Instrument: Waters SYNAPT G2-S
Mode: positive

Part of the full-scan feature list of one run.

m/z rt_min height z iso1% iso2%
139.998 1.24 1.9e2 - - -
413.264 1.24 1.3e2 - - -
546.781 1.24 1.1e2 - - -
392.051 1.24 1.7e2 - - -
548.079 1.25 3.0e2 - - -
177.125 1.25 2.3e2 - - -
413.256 1.25 2.2e2 - - -
189.012 1.25 1.7e2 - - -
392.545 1.25 1.0e2 - - -
399.533 1.25 2.0e2 - - -
314.896 1.25 1.5e2 - - -
838.049 1.25 1.4e2 - - -
766.088 1.25 1.4e2 - - -
374.847 1.26 1.1e2 - - -
776.099 1.26 2.1e2 - - -
411.020 1.26 1.5e2 - - -
538.086 1.26 1.4e2 - - -
798.078 1.29 2.2e2 - - -
750.111 1.29 3.5e2 1 44 -
797.078 1.29 1.9e2 - - -
157.040 1.29 3.5e2 - - -
140.000 1.29 2.2e2 - - -
197.125 1.29 1.7e2 - - -
268.886 1.29 1.3e2 - - -
422.536 1.30 1.9e2 - - -
102.967 1.30 1.6e2 - - -
798.048 1.30 1.0e2 - - -
194.117 1.30 2.5e2 - - -
383.546 1.30 1.9e2 - - -
219.053 1.30 1.8e2 - - -
150.110 1.30 3.5e2 - - -
202.918 1.30 1.3e2 - - -
186.907 1.30 1.1e2 - - -
537.093 1.31 1.7e2 - - -
410.015 1.31 1.7e2 - - -
177.124 1.31 2.5e2 - - -
125.024 1.31 9.1e1 - - -
154.069 1.31 1.8e2 - - -
344.974 1.32 2.0e2 - - -
175.050 1.32 1.1e2 - - -
410.531 1.32 9.3e1 - - -
345.076 1.32 2.3e2 - - -
219.054 1.32 1.5e2 - - -
413.256 1.32 1.9e2 - - -
441.510 1.32 1.8e2 - - -
410.019 1.32 1.7e2 - - -
786.084 1.32 6.6e1 - - -
140.000 1.32 2.8e2 - - -
413.262 1.32 1.1e2 - - -
149.022 1.33 1.8e2 - - -
99.977 1.33 1.4e2 - - -
157.040 1.33 2.6e2 - - -
750.106 1.33 2.5e2 - - -
170.093 1.33 1.8e2 - - -
768.107 1.33 1.4e2 - - -
338.962 1.33 8.4e1 - - -
171.146 1.33 2.5e2 - - -
291.079 1.33 1.8e2 - - -
365.099 1.33 1.1e2 - - -
751.128 1.33 9.8e1 - - -
816.077 1.34 1.4e2 - - -
202.915 1.34 1.1e2 - - -
167.075 1.34 8.9e1 - - -
375.560 1.34 1.5e2 - - -
197.124 1.35 8.1e1 - - -
183.108 1.35 2.9e2 - - -
394.533 1.35 1.8e2 - - -
508.002 1.36 2.4e2 - - -
838.047 1.36 1.9e2 - - -
161.093 1.36 9.2e1 - - -
197.127 1.37 1.4e2 - - -
268.889 1.37 1.7e2 - - -
323.092 1.37 1.3e2 - - -
798.058 1.37 3.6e2 - - -
345.077 1.37 1.5e2 - - -
243.130 1.38 2.3e2 - - -
170.125 1.38 2.4e2 - - -
410.523 1.38 9.9e1 - - -
384.556 1.38 9.7e1 - - -
140.091 1.38 8.1e1 - - -
135.042 1.39 1.2e2 - - -
82.997 1.39 3.4e2 - - -
149.021 1.39 2.6e2 - - -
408.533 1.39 7.8e1 - - -
816.067 1.39 1.6e2 - - -
391.548 1.40 2.2e2 - - -
450.011 1.40 1.9e2 - - -
202.917 1.40 1.7e2 - - -
175.051 1.40 1.6e2 - - -
430.523 1.40 1.2e2 - - -
592.053 1.40 1.9e2 - - -
308.876 1.40 1.1e2 - - -
397.540 1.41 2.3e2 - - -
220.967 1.41 2.1e2 - - -
393.026 1.41 1.2e2 - - -
244.929 1.41 1.2e2 - - -
111.090 1.41 2.3e2 - - -
256.957 1.41 2.2e2 - - -
291.077 1.41 2.0e2 - - -
374.850 1.41 1.4e2 - - -
302.970 1.42 6.8e1 - - -
262.975 1.42 3.6e2 - - -
301.065 1.42 2.8e2 - - -
161.093 1.42 2.1e2 - - -
104.991 1.42 3.2e2 - - -
274.905 1.42 1.3e2 - - -
798.060 1.43 2.9e2 - - -
816.079 1.43 1.8e2 - - -
399.535 1.43 3.7e2 - - -
410.016 1.43 1.9e2 - - -
170.126 1.43 1.7e2 - - -
346.041 1.43 1.6e2 - - -
344.978 1.43 1.8e2 - - -
83.998 1.43 1.3e2 - - -
732.113 1.44 1.2e2 - - -
197.123 1.44 1.6e2 - - -
365.101 1.44 1.6e2 - - -
800.093 1.44 1.0e2 - - -
308.877 1.44 9.7e1 - - -
141.063 1.44 3.1e2 - - -
365.097 1.44 1.3e2 - - -
126.076 1.45 1.3e2 - - -
751.115 1.45 1.1e2 - - -
144.925 1.45 9.5e1 - - -
240.982 1.46 1.6e2 - - -
450.009 1.46 1.4e2 - - -
180.974 1.46 1.3e2 - - -
122.058 1.47 1.3e2 - - -
397.543 1.47 1.2e2 - - -
345.075 1.47 2.0e2 - - -
798.071 1.47 1.6e2 - - -
768.104 1.47 1.5e2 - - -
101.007 1.47 1.4e2 - - -
508.000 1.48 3.3e2 - - -
268.890 1.48 1.3e2 - - -
126.019 1.48 7.0e1 - - -
177.124 1.50 1.4e2 - - -
772.103 1.50 1.2e2 - - -
111.090 1.50 2.1e2 - - -
375.562 1.51 2.9e2 2 30 -
507.989 1.51 2.5e2 - - -
429.032 1.51 2.2e2 - - -
794.076 1.51 7.8e1 - - -
183.110 1.51 2.8e2 - - -
386.544 1.51 9.7e1 - - -
772.088 1.51 9.4e1 - - -
197.124 1.51 1.1e2 - - -
102.966 1.52 1.2e2 - - -
125.024 1.52 1.0e2 - - -
375.559 1.52 1.7e2 - - -
243.130 1.53 3.1e2 - - -
171.146 1.53 1.8e2 - - -
219.052 1.53 1.7e2 - - -
220.965 1.53 1.6e2 - - -
82.996 1.53 3.4e2 - - -
158.010 1.53 9.6e1 - - -
187.122 1.53 9.3e1 - - -
772.099 1.53 1.6e2 - - -
172.941 1.54 7.0e1 - - -
177.124 1.55 2.3e2 - - -
141.065 1.55 1.6e2 - - -
178.958 1.55 9.4e1 - - -
139.999 1.55 2.8e2 - - -
507.985 1.56 1.3e2 - - -
121.037 1.56 9.8e1 - - -
197.126 1.57 2.0e2 - - -
135.042 1.57 8.8e1 - - -
84.994 1.58 1.3e2 - - -
736.095 1.58 1.6e2 - - -
365.098 1.58 1.5e2 - - -
262.972 1.58 1.1e2 - - -
429.035 1.59 3.0e2 - - -
732.093 1.59 1.4e2 - - -
104.991 1.59 1.2e2 - - -
556.059 1.60 3.2e2 - - -
559.068 1.60 2.8e2 2 110 -
646.147 1.60 2.4e2 - - -
589.033 1.60 1.8e2 - - -
578.041 1.60 1.1e2 2 83 -
214.950 1.60 1.1e2 - - -
608.002 1.60 1.1e2 - - -
592.041 1.60 1.4e2 - - -
570.062 1.61 2.3e2 - - -
567.051 1.61 1.9e2 - - -
197.127 1.61 1.5e2 - - -
548.582 1.61 2.5e2 - - -
766.084 1.61 1.8e2 - - -
410.018 1.61 1.7e2 - - -
768.101 1.61 1.3e2 - - -
256.957 1.63 2.5e2 - - -
383.551 1.63 1.9e2 - - -
553.088 1.64 2.0e2 - - -
145.095 1.64 1.4e2 - - -
83.998 1.64 7.4e1 - - -
142.032 1.66 1.0e2 - - -
150.110 1.66 3.2e2 - - -
766.096 1.66 3.2e2 - - -
429.032 1.66 2.4e2 - - -
125.024 1.66 2.4e2 - - -
183.107 1.66 2.0e2 - - -
